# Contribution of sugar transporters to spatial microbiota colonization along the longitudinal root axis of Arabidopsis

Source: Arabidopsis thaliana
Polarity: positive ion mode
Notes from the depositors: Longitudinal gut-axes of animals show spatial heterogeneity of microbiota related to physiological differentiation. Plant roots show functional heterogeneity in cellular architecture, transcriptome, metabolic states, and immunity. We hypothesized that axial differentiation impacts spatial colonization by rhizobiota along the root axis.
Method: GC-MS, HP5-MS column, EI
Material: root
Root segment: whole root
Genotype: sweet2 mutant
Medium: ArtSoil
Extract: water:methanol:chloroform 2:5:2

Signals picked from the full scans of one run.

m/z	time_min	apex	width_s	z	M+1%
161.0	14.54	2.5e3	3	-	-
228.0	14.57	2.7e3	4	-	-
301.1	14.59	3.5e3	2	-	-
375.1	14.59	2.6e3	2	-	-
348.1	14.59	1.8e3	2	-	-
157.0	14.59	1.6e4	2	-	-
276.1	14.59	8.9e3	2	-	-
220.1	14.59	8.8e3	3	-	-
435.2	14.59	4.3e3	2	1	46
345.1	14.59	3.6e3	3	-	-
271.0	14.59	3.4e3	2	-	-
361.1	14.59	3.3e3	2	1	32
233.0	14.59	2.5e3	3	-	-
169.0	14.59	2.5e3	2	-	-
346.1	14.59	2.1e3	2	-	-
159.0	14.59	8.3e3	2	-	-
229.1	14.59	5.1e3	3	-	-
230.1	14.59	4.5e3	3	-	-
142.0	14.59	4.3e3	3	-	-
156.0	14.59	3.8e3	2	-	-
150.0	14.59	2.8e3	3	-	-
185.0	14.59	2.5e3	2	-	-
197.0	14.59	2.3e3	2	-	-
273.1	14.59	2.1e3	3	-	-
269.0	14.59	1.9e3	3	-	-
130.0	14.60	1.6e4	2	-	-
174.0	14.60	1.3e4	2	-	-
72.1	14.60	1.3e4	2	-	-
317.1	14.60	1.2e4	2	-	-
116.0	14.60	9.8e3	2	-	-
358.1	14.60	9.5e3	2	-	-
132.0	14.60	9.2e3	2	-	-
99.0	14.60	8.5e3	2	-	-
143.1	14.60	8.3e3	3	-	-
259.1	14.60	8.0e3	2	-	-
303.1	14.60	7.7e3	2	-	-
203.1	14.60	7.7e3	2	-	-
246.1	14.60	7.0e3	2	-	-
359.1	14.60	6.5e3	2	1	29
318.1	14.60	6.3e3	2	-	-
